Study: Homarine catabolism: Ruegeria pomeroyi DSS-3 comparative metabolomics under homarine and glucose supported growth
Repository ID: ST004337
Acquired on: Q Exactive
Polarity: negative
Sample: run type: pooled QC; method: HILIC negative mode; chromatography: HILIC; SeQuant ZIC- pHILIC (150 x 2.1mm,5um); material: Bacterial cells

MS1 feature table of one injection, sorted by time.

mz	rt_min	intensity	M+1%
61.017	2.82	1.5e5	-
98.948	2.83	3.8e5	-
121.051	2.83	3.9e5	-
145.051	2.83	2.9e5	6
163.061	2.83	2.2e5	-
134.035	2.83	1.8e5	-
148.050	2.83	1.6e5	-
66.008	2.83	1.6e5	-
131.035	2.83	1.6e5	-
135.066	2.83	1.5e5	-
147.067	2.83	1.4e5	-
122.035	2.83	1.3e5	-
124.050	2.83	1.2e5	-
134.071	2.83	1.1e5	-
159.067	2.83	1.0e5	-
157.051	2.83	9.7e4	-
171.067	2.83	9.5e4	-
108.055	2.83	9.3e4	-
175.062	2.83	9.1e4	-
112.039	2.83	8.5e4	-
173.082	2.83	8.5e4	-
162.066	2.83	8.5e4	-
202.073	2.83	7.6e4	-
177.077	2.83	7.6e4	-
200.093	2.83	7.5e4	-
146.071	2.83	7.2e4	-
125.034	2.83	6.9e4	-
186.078	2.83	6.9e4	-
160.062	2.83	6.7e4	-
108.019	2.83	6.7e4	-
189.077	2.83	6.6e4	-
172.062	2.83	5.9e4	-
133.051	2.84	1.5e5	-
77.968	2.87	7.9e4	-
98.948	2.88	3.8e5	-
96.976	2.90	3.2e5	-
98.948	2.90	3.8e5	-
88.003	2.90	8.2e4	-
91.029	2.91	3.3e5	-
133.051	2.91	1.3e5	-
131.035	2.91	9.5e4	-
171.067	2.91	9.0e4	-
186.078	2.91	7.4e4	-
144.056	2.91	7.1e4	-
130.040	2.92	1.2e5	-
122.035	2.92	6.3e4	-
96.976	2.94	3.4e5	-
61.017	2.94	1.0e5	-
143.107	2.94	8.7e4	-
109.039	2.96	3.4e5	-
98.948	2.97	3.9e5	-
214.080	2.98	1.0e5	-
61.017	2.98	1.1e5	-
65.013	3.00	2.3e5	-
66.008	3.00	8.4e4	-
100.984	3.00	6.1e4	-
86.023	3.01	1.5e5	-
61.017	3.02	1.2e5	-
118.040	3.04	1.3e5	-
146.071	3.04	6.8e4	-
177.077	3.04	6.7e4	-
61.017	3.08	2.6e5	-
61.001	3.08	2.5e5	-
157.015	3.08	2.0e5	-
73.028	3.08	1.9e5	-
173.956	3.08	1.8e5	-
61.115	3.08	1.8e5	-
336.327	3.08	1.3e5	-
167.057	3.08	1.2e5	-
235.121	3.08	1.2e5	-
226.054	3.08	1.2e5	-
473.282	3.08	9.2e4	-
170.996	3.08	8.8e4	-
239.140	3.08	8.3e4	-
92.049	3.08	7.5e4	-
136.990	3.08	6.4e4	-
61.017	3.08	6.1e4	-
171.067	3.09	1.4e5	-
157.051	3.09	1.1e5	-
162.066	3.09	7.8e4	-
214.081	3.09	7.4e4	-
149.046	3.09	6.6e4	-
108.055	3.09	7.6e4	-
121.051	3.10	3.3e5	-
120.055	3.10	2.8e5	-
145.051	3.10	2.4e5	-
118.040	3.10	2.4e5	-
133.051	3.10	2.4e5	-
135.066	3.10	2.4e5	-
134.035	3.10	1.8e5	-
147.067	3.10	1.7e5	-
163.062	3.10	1.6e5	-
148.051	3.10	1.6e5	-
131.035	3.10	1.5e5	-
130.040	3.10	1.4e5	-
122.035	3.10	1.4e5	-
159.067	3.10	1.2e5	-
150.066	3.10	1.2e5	-
175.062	3.10	1.1e5	-
186.078	3.10	9.8e4	-
177.077	3.10	9.4e4	-
172.062	3.10	8.4e4	-
146.071	3.10	7.5e4	-
173.082	3.10	7.3e4	-
189.077	3.10	7.2e4	-
133.040	3.10	6.8e4	-
144.056	3.10	6.6e4	-
121.039	3.10	6.5e4	-
90.008	3.10	6.0e4	-
198.078	3.10	5.9e4	-
233.066	3.10	1.4e5	-
98.948	3.11	4.0e5	-
162.066	3.12	6.0e4	-
132.056	3.13	3.7e5	-
121.051	3.13	2.4e5	-
92.024	3.13	2.2e5	-
145.051	3.13	2.1e5	-
133.051	3.13	1.9e5	-
136.050	3.13	1.7e5	-
163.062	3.13	1.7e5	-
148.051	3.13	1.2e5	-
131.035	3.13	1.2e5	-
135.066	3.13	1.2e5	-
66.008	3.13	1.2e5	-
130.040	3.13	1.2e5	-
150.066	3.13	1.2e5	-
122.035	3.13	1.0e5	-
159.067	3.13	1.0e5	-
157.051	3.13	9.8e4	-
186.078	3.13	9.0e4	-
138.066	3.13	8.9e4	-
108.055	3.13	8.7e4	-
149.046	3.13	7.3e4	-
175.062	3.13	7.1e4	-
173.082	3.13	6.6e4	-
134.071	3.13	6.4e4	-
98.948	3.14	4.0e5	-
61.016	3.16	6.9e4	-
98.948	3.17	4.0e5	-
98.023	3.18	7.3e4	-
61.017	3.19	1.1e5	-
98.948	3.20	3.7e5	-
143.107	3.20	7.4e4	-
61.016	3.23	1.0e5	-
66.008	3.23	6.4e4	-
98.948	3.24	4.1e5	-
61.017	3.24	1.2e5	-
61.115	3.24	7.3e4	-
100.945	3.30	1.4e5	-
109.039	3.34	3.5e5	-
86.023	3.34	1.3e5	-
122.035	3.34	6.6e4	-
98.948	3.34	4.0e5	-
96.976	3.34	3.4e5	-
98.948	3.41	3.9e5	-
169.069	3.41	1.0e5	-
122.035	3.41	7.3e4	-
135.066	3.41	6.0e4	-
96.976	3.42	3.4e5	-
90.008	3.42	7.2e4	-
93.008	3.42	6.1e4	-
82.953	3.43	1.7e5	-
61.016	3.43	6.4e4	-
122.035	3.43	6.0e4	-
158.045	3.43	2.2e5	-
61.017	3.43	8.4e4	-
98.948	3.44	3.9e5	-
98.948	3.47	3.9e5	-
110.974	3.47	3.0e5	-
160.971	3.47	6.1e4	-
96.976	3.52	3.2e5	-
61.001	3.52	9.4e4	-
61.017	3.55	8.3e4	-
93.033	3.57	7.1e4	-
96.976	3.58	3.7e5	-
84.950	3.58	1.9e5	-
96.983	3.58	9.6e4	-
61.017	3.59	1.2e5	-
194.939	3.59	9.7e4	-
98.948	3.60	4.0e5	-
98.023	3.60	7.4e4	-
214.080	3.61	8.8e4	-
133.051	3.62	1.1e5	-
87.007	3.62	1.0e5	-
61.017	3.63	7.8e4	-
115.039	3.64	6.8e4	-
132.056	3.67	3.2e5	9
145.051	3.67	2.2e5	7
120.055	3.67	1.8e5	-
68.013	3.67	1.6e5	-
105.044	3.67	1.5e5	-
86.023	3.67	1.4e5	-
110.035	3.67	1.4e5	-
131.035	3.67	1.1e5	-
157.051	3.67	1.1e5	-
150.066	3.67	1.1e5	-
118.040	3.67	1.0e5	-
171.067	3.67	9.2e4	-
159.067	3.67	9.0e4	-
95.024	3.67	8.3e4	-
